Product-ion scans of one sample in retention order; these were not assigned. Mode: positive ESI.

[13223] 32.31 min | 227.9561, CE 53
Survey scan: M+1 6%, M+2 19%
m_z = 118.967 | intensity = 1.00
m_z = 92.002 | intensity = 0.81
m_z = 119.976 | intensity = 0.74
m_z = 211.170 | intensity = 0.69
m_z = 59.931 | intensity = 0.65
m_z = 222.275 | intensity = 0.43
m_z = 64.041 | intensity = 0.41

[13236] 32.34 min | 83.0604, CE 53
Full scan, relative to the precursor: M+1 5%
m_z = 83.061 | intensity = 1.00
m_z = 66.533 | intensity = 0.59

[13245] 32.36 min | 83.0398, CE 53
m_z = 74.096 | intensity = 1.00
m_z = 64.363 | intensity = 0.27

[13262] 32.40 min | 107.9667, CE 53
m_z = 92.004 | intensity = 1.00
m_z = 71.773 | intensity = 0.90
m_z = 70.411 | intensity = 0.90
m_z = 83.295 | intensity = 0.87
m_z = 54.334 | intensity = 0.84
m_z = 72.801 | intensity = 0.83
m_z = 51.166 | intensity = 0.78

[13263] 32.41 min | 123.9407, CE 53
m_z = 92.003 | intensity = 1.00
m_z = 64.097 | intensity = 0.55
m_z = 77.074 | intensity = 0.45

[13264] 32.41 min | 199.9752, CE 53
m_z = 92.004 | intensity = 1.00
m_z = 95.438 | intensity = 0.89
m_z = 165.418 | intensity = 0.87
m_z = 103.241 | intensity = 0.85
m_z = 107.084 | intensity = 0.83
m_z = 53.646 | intensity = 0.70
m_z = 58.440 | intensity = 0.65
m_z = 60.446 | intensity = 0.62

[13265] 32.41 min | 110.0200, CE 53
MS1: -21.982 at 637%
m_z = 92.000 | intensity = 1.00
m_z = 92.005 | intensity = 0.89
m_z = 55.960 | intensity = 0.58
m_z = 66.893 | intensity = 0.52

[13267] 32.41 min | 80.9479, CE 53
m_z = 54.034 | intensity = 1.00
m_z = 53.998 | intensity = 0.50

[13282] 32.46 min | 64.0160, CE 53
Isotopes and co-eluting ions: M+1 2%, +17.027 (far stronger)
m_z = 64.018 | intensity = 1.00
m_z = 58.907 | intensity = 0.49
m_z = 51.460 | intensity = 0.43
m_z = 52.480 | intensity = 0.41

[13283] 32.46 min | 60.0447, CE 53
m_z = 60.045 | intensity = 1.00
m_z = 58.313 | intensity = 0.06
m_z = 56.793 | intensity = 0.05
m_z = 52.567 | intensity = 0.05

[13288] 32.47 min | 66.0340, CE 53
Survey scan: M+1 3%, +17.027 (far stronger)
m_z = 66.034 | intensity = 1.00
m_z = 65.204 | intensity = 0.05

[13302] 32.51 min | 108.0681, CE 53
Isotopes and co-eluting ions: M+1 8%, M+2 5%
m_z = 60.295 | intensity = 1.00
m_z = 56.013 | intensity = 0.86
m_z = 62.443 | intensity = 0.86
m_z = 76.287 | intensity = 0.80

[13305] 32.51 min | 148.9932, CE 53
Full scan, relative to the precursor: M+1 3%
m_z = 92.004 | intensity = 1.00
m_z = 86.693 | intensity = 0.54
m_z = 80.126 | intensity = 0.40
m_z = 87.293 | intensity = 0.37
m_z = 139.820 | intensity = 0.37
m_z = 82.472 | intensity = 0.37
m_z = 56.916 | intensity = 0.34
m_z = 61.664 | intensity = 0.34

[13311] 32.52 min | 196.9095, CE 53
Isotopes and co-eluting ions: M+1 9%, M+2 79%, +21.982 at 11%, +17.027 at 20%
m_z = 92.005 | intensity = 1.00
m_z = 92.000 | intensity = 0.87
m_z = 170.978 | intensity = 0.76
m_z = 116.097 | intensity = 0.73
m_z = 53.081 | intensity = 0.70
m_z = 62.032 | intensity = 0.56

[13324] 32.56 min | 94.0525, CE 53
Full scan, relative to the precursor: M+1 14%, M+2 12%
m_z = 52.019 | intensity = 1.00
m_z = 70.500 | intensity = 0.54
m_z = 60.884 | intensity = 0.54
m_z = 91.310 | intensity = 0.53

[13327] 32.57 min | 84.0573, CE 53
m_z = 56.050 | intensity = 1.00
m_z = 68.143 | intensity = 0.80
m_z = 64.229 | intensity = 0.65
m_z = 80.417 | intensity = 0.64
m_z = 62.282 | intensity = 0.61
m_z = 57.689 | intensity = 0.60

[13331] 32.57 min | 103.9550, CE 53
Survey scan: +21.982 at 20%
m_z = 92.003 | intensity = 1.00
m_z = 60.081 | intensity = 0.86
m_z = 58.066 | intensity = 0.51
m_z = 50.974 | intensity = 0.30

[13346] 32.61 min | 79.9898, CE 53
m_z = 67.399 | intensity = 1.00
m_z = 74.119 | intensity = 0.97
m_z = 71.177 | intensity = 0.88
m_z = 61.549 | intensity = 0.87
m_z = 57.749 | intensity = 0.86

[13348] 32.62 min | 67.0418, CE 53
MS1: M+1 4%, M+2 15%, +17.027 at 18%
m_z = 50.753 | intensity = 1.00

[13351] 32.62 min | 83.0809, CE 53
m_z = 64.292 | intensity = 1.00
m_z = 80.108 | intensity = 0.96
m_z = 64.411 | intensity = 0.95
m_z = 50.436 | intensity = 0.76

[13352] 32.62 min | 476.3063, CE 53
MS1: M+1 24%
m_z = 476.307 | intensity = 1.00
m_z = 92.001 | intensity = 0.73
m_z = 89.060 | intensity = 0.63
m_z = 212.269 | intensity = 0.38
m_z = 134.150 | intensity = 0.33
m_z = 233.931 | intensity = 0.33

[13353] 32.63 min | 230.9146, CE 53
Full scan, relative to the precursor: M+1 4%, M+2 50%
m_z = 177.935 | intensity = 1.00
m_z = 183.782 | intensity = 0.91
m_z = 161.847 | intensity = 0.87
m_z = 192.594 | intensity = 0.83
m_z = 70.875 | intensity = 0.82
m_z = 85.778 | intensity = 0.80
m_z = 53.183 | intensity = 0.79

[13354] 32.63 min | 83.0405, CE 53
m_z = 74.096 | intensity = 1.00
m_z = 57.070 | intensity = 0.57
m_z = 59.049 | intensity = 0.52
m_z = 74.060 | intensity = 0.44
m_z = 50.052 | intensity = 0.42

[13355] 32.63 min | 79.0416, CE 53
m_z = 52.019 | intensity = 1.00
m_z = 52.353 | intensity = 0.09
m_z = 62.910 | intensity = 0.07
m_z = 51.753 | intensity = 0.07

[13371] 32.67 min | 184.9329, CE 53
m_z = 158.016 | intensity = 1.00
m_z = 182.155 | intensity = 0.95
m_z = 75.568 | intensity = 0.93
m_z = 92.003 | intensity = 0.93
m_z = 53.127 | intensity = 0.88
m_z = 133.785 | intensity = 0.87
m_z = 53.256 | intensity = 0.81
m_z = 83.730 | intensity = 0.80
m_z = 73.376 | intensity = 0.79
m_z = 67.270 | intensity = 0.76

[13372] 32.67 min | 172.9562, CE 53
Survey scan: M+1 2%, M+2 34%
m_z = 92.004 | intensity = 1.00
m_z = 144.092 | intensity = 0.27
m_z = 78.932 | intensity = 0.25

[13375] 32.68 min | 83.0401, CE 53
m_z = 74.917 | intensity = 1.00

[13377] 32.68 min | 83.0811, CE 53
m_z = 74.096 | intensity = 1.00
m_z = 75.955 | intensity = 0.36
m_z = 59.939 | intensity = 0.35

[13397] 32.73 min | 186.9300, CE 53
m_z = 92.002 | intensity = 1.00
m_z = 62.929 | intensity = 0.93
m_z = 112.338 | intensity = 0.51
m_z = 85.899 | intensity = 0.51
m_z = 52.528 | intensity = 0.51
m_z = 110.547 | intensity = 0.48
m_z = 81.565 | intensity = 0.48
m_z = 64.379 | intensity = 0.47
m_z = 64.269 | intensity = 0.46
m_z = 55.545 | intensity = 0.43

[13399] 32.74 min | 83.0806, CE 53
m_z = 74.097 | intensity = 1.00
m_z = 73.065 | intensity = 0.25

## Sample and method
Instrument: Thermo Q Exactive Orbitrap
Study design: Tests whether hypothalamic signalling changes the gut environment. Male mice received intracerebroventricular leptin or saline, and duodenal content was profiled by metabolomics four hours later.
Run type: blank
Study: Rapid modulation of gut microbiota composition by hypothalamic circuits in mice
